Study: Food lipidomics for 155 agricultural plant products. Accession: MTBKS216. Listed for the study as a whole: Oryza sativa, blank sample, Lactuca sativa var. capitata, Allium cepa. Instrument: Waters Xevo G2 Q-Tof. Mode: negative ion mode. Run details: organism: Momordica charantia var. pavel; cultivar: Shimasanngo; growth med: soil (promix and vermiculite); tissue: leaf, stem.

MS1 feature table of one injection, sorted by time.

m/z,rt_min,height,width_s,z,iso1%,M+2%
219.849,0.12,9.6e2,3,-,-,-
176.845,0.16,9.3e2,6,-,-,-
176.841,0.20,9.2e2,4,-,-,-
341.110,0.25,1.1e3,4,-,-,-
303.096,0.26,2.4e3,4,1,12,-
128.961,0.26,1.3e3,2,-,-,-
158.979,0.26,8.3e2,3,-,-,-
112.988,0.27,2.8e3,5,-,-,-
134.047,0.28,1.5e3,3,-,-,-
129.020,0.29,1.1e3,4,1,15,-
219.050,0.29,1.0e3,4,-,-,-
111.009,0.29,9.0e2,3,-,-,-
173.010,0.30,8.8e3,3,-,-,-
142.999,0.30,5.4e3,4,1,7,-
347.028,0.30,1.8e3,3,-,-,-
447.096,0.31,1.6e3,6,-,-,-
447.225,0.33,1.7e3,6,-,-,-
176.845,0.33,1.1e3,5,-,-,-
445.209,0.34,4.0e3,7,-,-,-
483.194,0.34,8.3e2,2,-,-,-
491.215,0.34,5.8e3,6,1,28,-
178.843,0.34,1.9e3,13,-,-,-
508.206,0.34,1.2e3,4,-,-,-
481.188,0.35,1.2e3,4,1,28,-
493.229,0.36,1.9e3,7,-,-,-
446.211,0.37,1.2e3,5,-,-,-
182.923,0.41,8.2e2,2,-,-,-
132.869,0.41,8.1e2,3,-,-,-
134.866,0.41,9.5e2,3,-,-,-
180.923,0.41,8.9e2,3,-,-,-
176.844,0.49,1.3e3,3,-,-,-
221.844,0.50,9.0e2,3,-,-,-
841.458,0.51,1.6e3,9,-,-,-
679.411,0.52,8.6e2,2,-,-,-
178.841,0.53,1.3e3,3,-,-,-
219.846,0.53,1.4e3,6,-,-,-
219.847,0.57,1.3e3,20,-,-,-
221.844,0.60,9.9e2,5,-,-,-
679.406,0.67,4.9e3,8,1,46,-
885.490,0.67,1.1e3,2,-,-,-
885.484,0.70,8.7e2,4,1,43,-
696.398,0.72,1.2e3,9,-,-,-
669.379,0.73,9.6e2,6,-,-,-
255.822,0.73,8.0e2,2,-,-,-
221.843,0.80,9.0e2,15,-,-,-
835.446,0.96,1.8e3,10,1,43,-
109.041,0.96,1.2e3,2,-,-,-
677.391,0.97,1.4e3,6,-,-,-
176.846,0.97,8.7e2,7,-,-,-
679.406,0.99,1.1e3,8,-,-,-
100.934,1.03,1.1e3,5,-,-,-
197.811,1.04,8.6e2,2,-,-,-
221.845,1.08,8.7e2,4,-,-,-
176.843,1.10,1.1e3,7,-,-,-
195.813,1.12,8.9e2,5,-,-,-
195.809,1.15,9.3e2,3,-,-,-
219.847,1.16,1.5e3,7,-,-,-
180.838,1.18,9.9e2,4,-,-,-
293.214,1.25,1.0e3,3,-,-,-
219.846,1.26,1.5e3,10,-,-,-
221.843,1.26,8.5e2,8,-,-,-
195.813,1.28,8.9e2,3,-,-,-
197.809,1.31,9.3e2,9,-,-,-
562.317,1.34,1.1e3,9,1,32,-
178.843,1.37,1.7e3,75,-,-,-
474.263,1.37,1.6e3,6,1,32,-
221.843,1.37,1.1e3,11,-,-,-
195.812,1.43,1.3e3,7,-,-,-
109.041,1.43,1.1e3,2,-,-,-
219.846,1.44,1.2e3,3,-,-,-
197.809,1.44,8.5e2,6,-,-,-
197.808,1.52,1.0e3,4,-,-,-
559.313,1.53,3.7e3,5,1,34,7
513.310,1.53,9.6e2,5,-,-,-
549.289,1.53,8.2e2,5,-,-,-
576.302,1.54,1.2e3,3,-,-,-
513.304,1.55,1.1e3,3,-,-,-
195.813,1.64,8.9e2,5,-,-,-
476.272,1.64,8.0e2,3,-,-,-
221.840,1.67,8.2e2,2,-,-,-
176.844,1.70,1.3e3,51,-,-,-
221.843,1.77,9.4e2,28,-,-,-
257.821,1.80,9.3e2,2,-,-,-
219.846,1.80,1.7e3,10,-,-,-
485.284,1.83,1.6e4,4,1,30,7
180.841,1.83,8.4e2,20,-,-,-
178.841,1.84,1.4e3,7,-,-,-
197.809,1.93,1.0e3,17,-,-,-
540.330,1.94,9.3e2,5,-,-,-
195.812,1.94,8.1e2,8,-,-,-
452.279,1.95,2.2e3,4,1,21,5
178.842,1.96,1.4e3,17,-,-,-
257.819,2.05,8.4e2,5,-,-,-
221.842,2.05,8.3e2,3,-,-,-
221.845,2.07,8.1e2,4,-,-,-
655.204,2.10,8.8e2,3,-,-,-
821.510,2.16,9.0e2,4,1,38,-
493.296,2.18,2.6e3,4,1,30,-
837.507,2.18,1.2e3,4,1,64,-
610.375,2.19,1.0e4,5,1,38,7
550.352,2.19,9.9e2,5,1,53,-
178.842,2.24,1.7e3,36,-,-,-
195.811,2.25,1.1e3,19,-,-,-
753.446,2.35,3.1e3,3,1,43,15
770.442,2.35,1.3e3,1,-,-,-
651.411,2.37,1.0e3,2,-,-,-
219.845,2.38,1.4e3,16,-,-,-
100.933,2.39,1.5e3,71,-,-,-
109.040,2.40,9.9e2,5,-,-,-
277.217,2.41,2.6e3,3,-,-,-
765.450,2.42,8.1e2,4,1,65,23
197.808,2.44,1.3e3,21,-,-,-
221.843,2.44,8.6e2,15,-,-,-
635.388,2.45,8.0e2,4,-,-,-
645.419,2.45,4.5e3,3,1,40,10
158.976,2.46,1.1e3,10,-,-,-
195.811,2.48,8.5e2,10,-,-,-
176.843,2.51,1.0e3,8,-,-,-
646.419,2.52,9.1e2,3,-,-,-
746.463,2.52,1.3e3,3,-,-,-
176.839,2.53,8.4e2,4,-,-,-
669.432,2.53,8.1e2,2,-,-,-
652.423,2.54,1.3e3,1,-,-,-
176.843,2.57,1.2e3,4,-,-,-
646.427,2.57,9.4e2,3,-,-,-
635.392,2.58,1.2e3,3,-,-,-
918.562,2.61,9.2e2,2,-,-,-
917.564,2.62,1.6e3,5,-,-,-
916.560,2.65,2.9e3,4,-,-,-
197.810,2.65,9.8e2,1,-,-,-
219.846,2.65,8.7e2,10,-,-,-
828.508,2.66,1.2e3,4,1,64,19
197.808,2.68,1.3e3,4,-,-,-
219.844,2.69,9.3e2,3,-,-,-
645.421,2.71,1.0e3,5,-,-,-
828.495,2.72,1.0e3,2,-,-,-
1005.543,2.73,8.6e2,4,1,57,-
1003.546,2.73,2.3e3,2,-,-,-
1030.566,2.73,1.2e3,4,1,68,29
967.567,2.73,3.6e3,4,1,50,-
1013.577,2.73,2.2e3,4,1,79,34
997.576,2.74,1.9e3,3,1,54,-
1004.553,2.74,9.1e2,4,1,83,-
951.567,2.75,1.1e3,1,1,68,-
109.040,2.77,1.0e3,11,-,-,-
109.038,2.79,8.9e2,2,-,-,-
847.499,2.80,1.2e3,4,1,57,38
760.480,2.80,2.6e3,3,1,62,-
195.811,2.80,1.1e3,10,-,-,-
831.490,2.80,8.2e2,2,1,55,-
197.808,2.81,1.3e3,11,-,-,-
176.842,2.81,1.0e3,5,-,-,-
918.575,2.81,1.3e3,6,-,-,-
864.579,2.88,1.1e3,6,-,-,-
944.590,2.88,3.8e3,5,1,63,-
910.586,2.88,8.0e2,3,-,-,-
178.841,2.89,1.3e3,11,-,-,-
255.232,2.91,1.6e3,4,-,-,-
840.548,2.91,1.5e3,5,1,55,-
822.528,2.91,9.6e2,5,-,-,-
856.538,2.92,1.2e4,4,1,54,22
158.975,2.92,1.1e3,26,-,-,-
822.540,2.93,9.7e2,5,1,36,-
851.520,2.96,8.3e3,4,1,75,24
805.514,2.97,4.3e3,4,1,53,23
841.492,2.97,3.5e3,4,1,59,43
868.512,2.97,3.3e3,4,1,75,20
788.503,2.97,1.3e3,4,-,-,-
903.483,2.97,1.0e3,3,1,32,-
965.492,2.97,9.7e2,5,1,87,-
835.524,2.98,5.2e3,5,1,65,22
787.504,2.98,2.5e3,2,1,40,-
789.514,2.98,1.9e3,5,-,-,-
605.413,2.98,1.2e3,5,-,-,-
825.492,3.00,2.0e3,4,1,37,-
827.502,3.00,8.4e2,5,-,-,-
617.409,3.00,1.1e4,5,1,44,-
607.379,3.02,2.0e3,4,1,44,-
176.842,3.02,8.1e2,3,-,-,-
958.605,3.06,1.2e3,4,1,54,-
870.552,3.07,3.9e3,3,1,35,-
946.605,3.07,1.6e3,5,-,-,-
945.582,3.07,9.9e2,3,-,-,-
842.560,3.09,1.0e3,6,1,46,-
858.553,3.10,7.3e3,4,1,44,16
636.412,3.14,1.5e3,5,-,-,-
805.526,3.14,1.5e3,4,1,35,-
838.528,3.14,1.0e3,4,-,-,-
619.423,3.15,3.9e4,5,1,40,10
734.477,3.15,2.6e3,5,1,48,10
176.844,3.15,9.5e2,23,-,-,-
609.395,3.16,6.7e3,5,1,47,39
744.478,3.16,1.3e3,6,-,-,-
633.440,3.16,8.8e2,7,1,56,-
822.526,3.18,1.3e3,8,1,49,-
922.609,3.21,1.7e3,8,1,72,19
837.487,3.22,9.4e4,4,1,55,15
633.427,3.22,9.5e2,5,-,-,-
834.554,3.24,2.2e4,5,1,59,15
853.491,3.24,8.9e3,4,1,50,-
